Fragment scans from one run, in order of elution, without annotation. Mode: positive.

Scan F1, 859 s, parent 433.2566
80.9467	11
81.0710	6
83.0537	9
86.0941	5
111.0808	10
123.0744	6
153.0228	8
153.9872	5
163.0080	5
164.0813	6
181.0353	6
181.0564	7
184.0775	12
191.0699	5
192.0694	6
202.1251	5
219.1593	6
255.0889	6
267.9953	6
270.0452	9
283.1198	7
284.9377	5
316.1489	6
320.1249	5
348.0167	7
369.3629	6
371.1801	5
375.2140	6
377.1591	5
391.7116	5
406.2109	6
417.3416	6
419.1823	6
431.2446	10
431.3559	16
433.2564	100

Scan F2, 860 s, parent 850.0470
104.1084	3
146.9789	3
158.9982	3
184.0762	4
212.9184	5
227.9238	5
228.9145	5
232.9207	3
245.9369	10
246.9241	4
248.9135	6
254.9676	3
255.1160	4
299.9279	13
305.9825	4
319.9315	5
337.9465	5
359.9446	7
370.9796	4
386.9719	3
411.9423	7
431.9458	6
452.9403	3
471.9606	4
492.1424	3
509.0003	4
543.9653	8
667.5394	3
675.9715	6
676.0139	8
808.0025	100
808.4894	3
809.0109	20
810.0009	10
834.6038	3
850.0498	16

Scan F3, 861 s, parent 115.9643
92.9483	13
115.9652	100

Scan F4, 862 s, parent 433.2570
101.0602	6
109.0975	6
123.0437	6
124.9933	6
137.0569	11
140.9933	8
172.0168	6
177.0813	6
181.0707	6
184.0628	5
190.8995	11
197.0155	6
204.9883	6
208.1459	6
217.0977	5
219.0187	6
219.0567	7
262.1486	5
263.1623	7
267.1213	5
271.1521	6
272.0972	6
305.2088	5
309.1939	5
315.1461	5
327.1391	6
342.9042	7
346.7908	5
349.1612	8
371.1974	6
373.2171	5
378.9351	6
403.2722	7
411.7260	5
431.1862	18
433.2577	100

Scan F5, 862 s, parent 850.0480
123.0425	2
146.9797	2
167.9385	3
173.9913	2
184.0725	12
227.9284	3
241.9548	3
245.9386	9
266.9270	4
299.9290	5
318.9183	2
319.9407	5
328.9615	3
355.0685	2
391.9458	2
431.9500	3
478.3219	2
543.9651	5
655.9862	3
675.9867	6
676.9802	2
695.9905	4
790.5689	4
795.5935	2
807.5972	3
808.0012	100
808.5280	2
809.0029	19
815.4656	2
850.0560	12

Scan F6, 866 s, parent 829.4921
95.0465	3
125.0006	3
133.1002	2
145.1016	2
146.9831	3
166.0642	2
184.0727	100
186.9795	2
203.0323	2
225.0732	3
464.3483	2
585.5092	3
649.5200	4
650.5869	3
666.1807	2
772.5034	3
808.5782	9
809.5840	5
810.6174	3
826.6086	3
827.4933	3
827.9747	2
829.4874	32

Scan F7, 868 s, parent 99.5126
78.9996	16
79.0560	4
88.0035	13
88.1013	8
89.0005	16
97.0103	100
98.0079	42

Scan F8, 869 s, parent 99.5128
78.9988	24
88.0033	35
89.0007	7
94.9435	9
97.0106	100
98.0070	20

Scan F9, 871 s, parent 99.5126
78.9992	18
84.9931	14
87.9720	11
88.0052	47
89.0038	3
97.0094	100
98.0045	15

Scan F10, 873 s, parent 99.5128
79.0014	15
88.0044	92
89.0028	20
97.0100	100

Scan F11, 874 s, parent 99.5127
76.9344	12
79.0036	20
84.9932	17
88.0042	47
89.0009	17
94.0042	22
97.0107	100
98.0075	29

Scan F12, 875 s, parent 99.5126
79.9956	11
88.0041	93
89.0010	16
90.0026	8
93.0019	7
94.0363	13
97.0108	100
98.0074	8

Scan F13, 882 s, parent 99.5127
78.9996	14
79.9973	3
83.9970	3
88.0047	62
89.0028	16
97.0099	100
98.0077	32

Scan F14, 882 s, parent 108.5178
75.9455	8
79.0542	9
83.9987	22
84.9425	10
87.0009	8
87.8726	3
88.0049	66
88.0812	6
89.0000	5
96.0078	4
97.0096	100
97.9838	6
98.0099	48
106.0141	43
106.0745	3

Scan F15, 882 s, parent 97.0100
78.9304	5
78.9977	7
87.0020	24
88.0026	63
97.0098	100

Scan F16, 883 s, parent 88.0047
74.9973	7
75.9339	4
76.9327	24
78.9981	6
83.9963	28
85.9424	3
88.0058	100

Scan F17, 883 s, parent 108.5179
77.0197	5
77.9416	5
78.9990	17
79.9956	6
80.9397	5
81.0332	6
84.0048	7
86.0049	6
87.0060	27
88.0045	68
89.0052	18
96.0098	12
97.0099	72
98.0125	100
98.1070	4
100.0145	5
106.0161	62
107.0153	9

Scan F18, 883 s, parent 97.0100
75.9986	12
76.9363	9
77.9413	11
87.0038	27
88.0044	100
91.0008	11
92.9501	14
93.0854	5
95.0114	9
97.0101	100

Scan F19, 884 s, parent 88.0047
75.0005	6
75.9373	4
76.9317	3
78.9994	33
79.9972	13
85.0102	8
86.0009	8
88.0055	100

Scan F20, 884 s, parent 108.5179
75.0690	4
76.0025	4
78.0007	6
79.0008	16
80.0001	5
80.9427	4
84.0039	4
86.0070	5
87.0050	34
88.0060	21
89.0055	14
89.9549	4
91.9653	4
93.0015	4
93.9561	4
95.0321	4
96.0110	29
97.0093	44
97.9494	4
98.0135	100
98.9541	3
98.9989	4
99.0150	6
101.0109	6
105.0174	4
106.0154	32

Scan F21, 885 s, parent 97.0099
77.0024	17
77.9991	17
84.9409	5
85.0068	39
85.0248	12
87.0060	37
88.0034	27
88.9537	13
94.0027	7
95.0150	60
97.0098	100

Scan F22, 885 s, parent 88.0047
75.9265	7
78.9996	39
79.9955	16
80.9390	8
84.0360	7
84.9454	19
84.9961	14
85.0233	10
88.0050	100

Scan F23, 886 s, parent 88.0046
74.9969	24
76.0182	21
82.9964	18
85.0246	25
88.0052	100

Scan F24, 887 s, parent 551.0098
95.0112	47
115.9592	64
117.9595	24
133.9691	40
155.9817	16
229.9183	15
299.9266	26
313.3236	12
320.9282	12
360.8631	14
442.4854	12
465.7738	13
470.9786	21
476.7356	12
480.9872	21
482.0067	13
496.1779	13
498.4982	30
505.1251	16
507.4843	19
525.5000	12
525.9958	16
526.4910	31
526.9910	88
527.9989	55
528.4907	30
528.9871	36
529.9902	19
533.9149	14
536.9921	100
537.4913	28
537.9945	20
538.9900	13
539.4930	15
540.0001	26
545.9761	12

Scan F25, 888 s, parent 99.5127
77.9983	9
78.9978	10
79.0217	3
79.9959	2
82.9973	7
83.9979	2
87.0040	73
88.0048	61
89.0035	22
90.9506	2
96.0102	65
97.0100	100
98.0077	25

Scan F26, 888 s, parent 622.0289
160.9220	2
164.9571	2
192.9659	2
203.9881	2
229.9216	2
231.9046	2
245.9457	1
247.9374	4
266.9265	1
267.9411	2
274.9346	3
274.9829	2
275.2531	2
281.8912	2
285.9501	2
289.9380	2
291.9402	3
292.9218	2
331.9538	2
333.9516	1
349.9624	3
355.9915	2
393.9782	3
415.9766	2
422.1038	2
424.2733	2
425.6893	1
455.9904	3
477.9921	4
521.9474	2
523.3173	1
540.0024	12
548.1509	1
558.0066	6
596.1172	1
622.0298	100

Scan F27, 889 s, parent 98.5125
77.9990	8
78.9990	3
82.9966	3
85.0231	2
86.0068	6
87.0047	100
88.0053	18
88.0235	3
95.0122	4
96.0100	73
97.0096	20

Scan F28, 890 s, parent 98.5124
77.9991	21
78.9988	3
79.0194	2
82.9970	4
86.0077	3
87.0045	100
88.0049	11
88.0230	3
95.0111	4
96.0099	79
97.0099	19

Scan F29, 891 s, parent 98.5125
77.9990	12
82.9960	2
86.0055	3
87.0046	100
88.0048	8
88.0238	3
95.0128	5
96.0100	70
97.0103	14

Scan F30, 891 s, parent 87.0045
77.0029	15
79.9443	8
81.9972	18
82.9957	15
87.0047	100

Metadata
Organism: Homo sapiens
MS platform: maXis 4G
Preparation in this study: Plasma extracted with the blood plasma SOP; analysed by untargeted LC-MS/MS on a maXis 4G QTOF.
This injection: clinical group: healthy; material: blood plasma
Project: Nobel twin study blood plasma
